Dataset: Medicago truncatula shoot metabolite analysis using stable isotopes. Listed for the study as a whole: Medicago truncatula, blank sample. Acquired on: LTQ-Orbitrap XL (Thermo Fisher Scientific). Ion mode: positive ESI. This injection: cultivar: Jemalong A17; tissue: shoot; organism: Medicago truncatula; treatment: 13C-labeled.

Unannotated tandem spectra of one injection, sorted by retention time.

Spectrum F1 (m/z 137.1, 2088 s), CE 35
90.0 100
94.9 6
118.9 5
119.9 6

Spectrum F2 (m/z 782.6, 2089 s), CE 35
475.8 6
502.6 31
520.3 19
565.3 8
598.6 10
599.7 6
621.3 78
622.6 8
638.6 8
639.4 46
641.6 15
642.5 7
697.1 14
722.3 100
723.5 81
737.3 8
763.6 47
764.6 96

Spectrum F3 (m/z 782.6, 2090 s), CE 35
426.5 14
502.5 40
503.6 19
599.1 15
604.4 8
622.4 64
623.5 9
640.5 52
641.5 17
642.7 29
653.5 13
724.7 36
737.6 13
738.4 15
739.6 20
740.4 13
747.7 10
765.5 100

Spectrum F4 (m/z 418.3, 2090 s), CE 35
337.3 46
355.1 100
373.1 10

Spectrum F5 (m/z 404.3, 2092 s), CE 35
323.2 7
341.3 100
358.5 5
359.2 23

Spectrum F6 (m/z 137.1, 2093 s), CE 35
90.0 100
95.0 6
119.0 4
120.0 7

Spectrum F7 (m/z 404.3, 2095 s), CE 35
323.3 5
341.2 100
358.7 8
359.3 23
386.3 4

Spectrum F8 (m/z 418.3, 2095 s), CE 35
337.3 57
355.2 100
372.9 12

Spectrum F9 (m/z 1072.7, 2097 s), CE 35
395.4 17
618.9 14
653.4 21
703.9 23
774.7 34
827.7 25
834.8 39
872.1 25
895.4 23
907.0 21
908.6 21
927.7 27
989.2 23
998.3 15
1006.5 24
1011.4 22
1029.3 35
1030.6 100

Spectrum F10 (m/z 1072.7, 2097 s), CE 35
354.3 12
694.6 10
712.3 17
797.5 13
816.6 7
851.4 12
905.8 7
910.0 28
926.5 36
927.9 32
988.3 19
996.0 15
1010.3 32
1011.3 37
1029.0 41
1029.6 100
1054.8 21
1055.7 72

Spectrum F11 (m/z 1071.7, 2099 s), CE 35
561.5 7
660.9 8
712.6 8
737.8 10
828.0 12
926.6 31
927.5 10
938.6 7
961.1 6
966.8 10
967.7 14
987.4 22
988.8 7
1005.6 8
1010.6 43
1027.5 16
1029.6 100
1037.8 10

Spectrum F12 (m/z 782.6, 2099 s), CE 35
370.5 12
421.1 7
457.3 15
502.6 15
599.6 7
620.9 16
621.6 35
638.5 20
639.4 40
640.5 11
641.5 10
700.8 7
718.9 11
722.3 58
723.4 62
747.1 23
763.4 23
764.4 100

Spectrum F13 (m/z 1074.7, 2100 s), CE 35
484.5 57
544.0 27
620.3 36
752.1 33
763.7 26
815.6 26
817.3 18
836.4 20
866.8 23
927.9 100
929.6 25
967.7 48
989.1 27
1012.5 33
1027.7 17
1029.9 66
1030.6 98
1047.4 40

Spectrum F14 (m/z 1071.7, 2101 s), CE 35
481.3 7
581.2 8
607.4 7
615.3 12
626.0 7
646.4 13
739.8 7
791.3 10
901.1 9
926.7 32
944.7 8
966.7 8
988.6 11
1014.3 17
1028.8 25
1029.5 100
1044.3 19
1055.7 19

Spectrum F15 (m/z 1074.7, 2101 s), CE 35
542.3 44
574.5 11
615.3 8
660.4 23
670.3 9
720.3 13
723.5 8
785.5 14
839.8 15
926.8 21
927.7 31
968.1 7
987.3 10
988.6 11
1006.9 9
1014.5 9
1029.5 78
1030.7 100

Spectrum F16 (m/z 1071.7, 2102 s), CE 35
540.3 38
551.0 24
624.8 38
629.1 30
646.6 23
695.5 23
831.2 24
886.2 21
926.5 24
986.8 36
1008.9 46
1009.5 43
1011.0 42
1027.1 91
1027.9 100
1028.8 35
1053.2 25
1054.7 28

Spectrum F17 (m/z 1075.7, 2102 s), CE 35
301.0 19
395.4 19
473.4 15
619.4 14
631.5 30
712.3 28
814.6 22
871.3 23
927.5 21
928.8 66
968.5 20
988.6 24
989.8 25
1012.8 37
1028.6 17
1030.0 28
1030.8 77
1031.4 100

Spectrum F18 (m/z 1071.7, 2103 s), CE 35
530.6 15
604.4 28
606.7 14
708.2 22
774.3 12
815.6 13
851.6 13
926.0 16
926.9 60
967.1 21
987.7 25
995.6 19
1010.7 39
1012.0 17
1028.9 46
1029.6 100
1054.5 19
1055.9 16

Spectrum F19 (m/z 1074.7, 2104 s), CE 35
530.8 11
567.2 16
601.4 15
604.3 10
609.4 9
732.6 11
860.8 15
924.8 21
926.9 29
927.8 39
987.4 15
995.9 12
996.7 10
1010.7 13
1028.5 20
1029.7 51
1030.6 100
1038.8 9

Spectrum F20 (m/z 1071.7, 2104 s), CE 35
308.6 24
341.3 13
348.3 15
408.9 20
569.0 13
595.5 14
601.9 12
611.5 15
707.1 15
727.7 15
905.3 13
925.6 16
964.7 26
965.6 40
994.5 53
1027.0 29
1028.3 100
1036.1 35

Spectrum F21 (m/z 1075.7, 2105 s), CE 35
451.7 8
631.0 10
649.3 15
778.7 8
799.7 8
837.8 11
926.3 19
928.9 8
929.8 11
953.5 12
981.8 12
984.1 11
1012.7 8
1029.3 43
1031.6 100
1056.6 14
1057.6 18
1070.7 10

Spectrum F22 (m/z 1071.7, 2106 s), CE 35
351.4 10
380.7 8
479.2 11
502.1 11
611.4 8
669.4 9
694.0 11
706.3 8
795.1 11
819.6 11
926.9 55
964.4 15
998.7 16
1010.9 10
1011.8 13
1027.5 13
1029.0 31
1029.7 100

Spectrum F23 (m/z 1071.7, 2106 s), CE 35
367.4 12
610.7 16
708.4 37
710.7 13
736.5 19
765.5 12
775.4 21
788.4 17
879.8 33
904.3 17
905.4 10
925.4 17
965.8 60
986.6 12
1001.0 14
1018.4 19
1028.5 100
1054.7 22

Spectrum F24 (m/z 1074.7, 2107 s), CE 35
708.3 24
711.9 30
722.3 47
904.2 21
906.6 42
909.4 32
927.7 77
929.1 40
967.8 100
968.8 30
987.2 44
989.7 57
999.6 23
1012.5 33
1029.7 59
1030.5 51
1056.7 36
1069.1 72

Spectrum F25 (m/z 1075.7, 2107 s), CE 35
512.3 32
604.4 32
706.7 27
732.9 44
741.1 18
750.6 22
777.6 32
890.7 27
906.8 100
927.7 60
928.6 78
972.8 55
996.6 23
1030.3 68
1031.6 96
1038.6 29
1056.9 27
1057.7 93

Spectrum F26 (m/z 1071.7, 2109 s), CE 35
336.0 9
443.3 37
560.4 22
602.5 13
638.2 10
669.1 11
701.7 15
708.2 19
723.7 10
738.7 14
773.1 22
907.7 30
927.9 25
943.9 8
972.5 10
1027.2 12
1028.8 29
1029.6 100

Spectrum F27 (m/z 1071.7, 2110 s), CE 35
551.3 28
571.1 58
718.0 25
733.9 38
780.3 74
791.6 28
830.4 16
851.4 24
905.0 23
909.1 28
926.1 100
966.1 39
980.9 18
987.5 37
1009.3 47
1026.5 86
1028.8 44
1054.8 62

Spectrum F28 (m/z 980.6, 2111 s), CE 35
483.4 28
629.3 25
646.5 24
689.6 24
708.8 25
720.0 28
727.6 45
736.6 35
777.7 24
812.6 31
830.5 70
831.4 28
832.6 57
896.6 38
897.9 24
906.0 100
914.1 37
964.8 76

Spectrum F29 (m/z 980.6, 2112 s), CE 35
425.3 19
431.2 23
463.9 50
502.5 19
513.3 23
524.1 37
623.6 33
626.7 76
703.5 27
746.5 21
814.6 36
815.7 58
830.2 100
844.4 45
863.2 18
905.0 44
913.4 77
919.5 20

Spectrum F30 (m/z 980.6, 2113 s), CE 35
378.0 28
446.2 38
459.4 31
463.7 28
465.4 82
520.5 61
627.6 35
629.6 64
632.9 44
652.5 37
784.6 28
815.1 39
831.3 53
832.3 100
908.9 27
918.4 52
919.4 30
964.4 55

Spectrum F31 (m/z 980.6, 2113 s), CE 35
465.4 40
525.2 92
569.7 74
611.6 52
629.5 76
631.4 36
689.6 68
761.0 42
822.4 42
828.7 50
829.4 35
831.3 81
832.9 100
895.7 48
935.7 53
936.6 37
962.8 77
963.7 66

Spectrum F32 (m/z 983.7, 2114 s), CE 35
445.5 29
463.1 28
466.0 27
466.7 29
525.4 57
628.5 32
630.4 32
645.7 42
646.5 28
702.9 28
711.9 28
831.2 100
832.3 76
850.4 31
897.4 41
940.9 28
964.7 48
965.6 60

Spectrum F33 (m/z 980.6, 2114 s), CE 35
286.2 45
431.1 41
505.1 76
575.4 48
658.7 46
748.7 64
774.7 39
792.6 69
800.3 52
828.8 100
829.7 38
834.4 39
880.1 45
895.5 44
906.9 60
921.1 41
933.8 45
935.7 88

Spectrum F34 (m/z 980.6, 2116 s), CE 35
335.3 60
342.9 51
373.3 77
421.3 41
448.7 36
509.6 59
514.4 68
567.7 94
645.4 51
680.7 41
725.9 31
759.9 32
832.7 47
833.5 28
860.7 97
877.7 35
906.5 51
908.3 100

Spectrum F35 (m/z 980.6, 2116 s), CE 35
464.2 45
489.4 41
523.5 33
527.4 56
541.2 32
593.3 72
630.1 44
651.5 40
728.4 58
760.5 53
805.5 40
812.9 48
829.9 40
831.7 86
895.3 41
896.5 42
950.2 100
963.8 32

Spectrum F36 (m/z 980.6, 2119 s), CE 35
332.2 27
464.4 20
498.2 24
663.5 30
810.6 28
816.8 23
820.3 26
830.2 61
840.6 22
845.9 54
897.7 58
906.6 41
909.6 23
913.0 30
914.4 66
919.6 37
922.2 41
964.4 100

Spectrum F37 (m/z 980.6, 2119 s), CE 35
429.2 26
607.0 26
610.0 47
711.4 42
806.8 22
827.1 36
829.5 22
843.7 28
845.4 100
850.2 25
879.4 46
882.3 21
917.9 23
934.2 54
935.1 31
962.4 53
963.1 64
963.8 49

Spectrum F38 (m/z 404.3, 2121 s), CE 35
323.2 5
341.3 100
359.2 26

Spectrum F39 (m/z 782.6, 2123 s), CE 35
383.2 5
453.2 5
502.6 6
520.3 6
571.6 8
611.8 6
622.3 45
623.4 7
640.5 66
641.7 8
698.5 5
722.9 7
724.5 7
738.6 11
739.5 7
765.3 100
766.0 6
771.6 9

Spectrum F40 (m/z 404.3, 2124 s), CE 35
341.2 100
359.3 26

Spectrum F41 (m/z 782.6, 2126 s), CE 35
356.8 11
367.4 8
439.2 8
458.3 22
502.6 9
622.5 64
623.5 25
639.7 16
640.5 49
642.4 8
724.6 13
737.1 22
738.1 16
738.9 9
748.0 14
763.0 9
765.3 100
765.9 13

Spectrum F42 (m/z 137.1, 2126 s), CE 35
90.0 100
95.0 5
118.9 6
120.0 7

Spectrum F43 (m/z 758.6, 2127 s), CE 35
496.3 6
502.7 6
599.5 100
600.6 47
601.7 6
711.6 11
712.6 6
739.3 6

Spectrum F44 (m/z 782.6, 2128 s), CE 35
457.4 11
458.3 12
521.4 8
537.6 6
622.4 43
623.5 14
640.0 22
640.6 43
641.4 12
653.6 7
661.3 6
693.0 7
724.2 23
738.3 9
740.6 6
747.5 7
764.5 12
765.6 100

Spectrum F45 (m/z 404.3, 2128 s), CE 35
323.3 5
341.3 100
358.6 4
359.3 22
386.1 5
387.1 6

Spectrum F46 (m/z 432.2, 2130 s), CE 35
267.1 5
281.1 7
369.1 12
387.1 100

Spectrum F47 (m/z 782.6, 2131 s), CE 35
490.4 4
520.3 6
599.5 6
621.4 12
622.6 63
623.8 8
639.5 9
640.5 48
641.6 20
648.5 4
652.7 4
719.9 4
723.1 11
724.2 9
738.2 8
764.8 34
765.5 100

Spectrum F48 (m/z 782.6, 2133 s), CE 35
503.2 10
600.4 9
621.9 5
622.7 33
623.5 11
626.7 7
640.6 35
641.5 10
724.5 20
738.7 4
747.8 7
765.5 100

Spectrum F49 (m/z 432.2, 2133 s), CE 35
263.2 5
267.1 5
281.1 8
351.2 5
369.2 22
387.1 100
414.4 5

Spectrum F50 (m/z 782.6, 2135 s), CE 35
497.3 7
502.5 9
503.3 10
521.4 12
622.7 60
623.6 9
639.5 6
640.5 100
641.4 25
648.1 7
653.7 7
698.1 7
711.7 6
724.2 17
738.7 8
747.7 17
765.0 63
765.7 50

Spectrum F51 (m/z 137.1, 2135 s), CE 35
90.0 100
95.0 7
118.9 4
120.1 8

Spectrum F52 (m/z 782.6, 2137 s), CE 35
523.8 5
622.5 30
623.7 6
640.0 6
640.7 21
642.6 5
723.3 6
724.5 12
737.2 6
747.7 7
765.4 100

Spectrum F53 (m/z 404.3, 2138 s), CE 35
323.4 4
341.2 100
359.1 27

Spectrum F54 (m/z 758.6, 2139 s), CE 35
496.5 5
502.5 7
573.6 4
599.4 100
600.5 55
601.7 10
617.2 5
695.6 4
712.1 11
714.6 4
738.4 5
739.6 5
740.6 8

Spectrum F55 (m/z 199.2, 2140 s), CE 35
72.0 4
73.9 100
75.0 61
100.0 31
101.0 25
117.0 7
118.1 7
159.0 11
182.1 4
191.0 5

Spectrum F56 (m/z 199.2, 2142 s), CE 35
74.0 100
75.0 57
100.0 33
101.0 30
117.0 7
118.0 4
159.0 14
191.1 5

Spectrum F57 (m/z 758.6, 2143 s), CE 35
430.9 5
496.5 9
502.7 5
599.5 100
600.7 41
608.5 11
609.8 15
610.7 6
616.3 5
695.5 5
711.0 8
712.3 4
713.2 8
738.5 12
740.2 11
741.1 7

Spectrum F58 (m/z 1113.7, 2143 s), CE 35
525.3 23
597.3 9
680.7 9
773.4 31
863.8 61
873.6 26
952.3 23
959.4 18
961.4 34
963.4 34
965.2 37
968.4 100
1052.6 40
1056.5 26
1067.5 15
1070.6 15
1079.8 68
1097.6 10

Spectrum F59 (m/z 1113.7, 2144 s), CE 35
432.2 28
469.4 21
515.1 22
522.3 33
647.8 27
672.1 60
800.7 24
806.5 29
844.6 33
945.7 100
948.5 63
977.5 35
981.5 44
1029.7 72
1041.7 19
1051.7 60
1078.6 34
1096.1 19

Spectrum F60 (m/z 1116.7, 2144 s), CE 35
622.1 70
768.4 31
781.3 12
836.6 46
848.2 15
857.0 50
865.8 34
874.6 15
908.6 46
963.4 71
966.7 49
1031.2 20
1031.9 91
1042.7 56
1067.0 43
1071.7 69
1080.6 60
1098.8 100
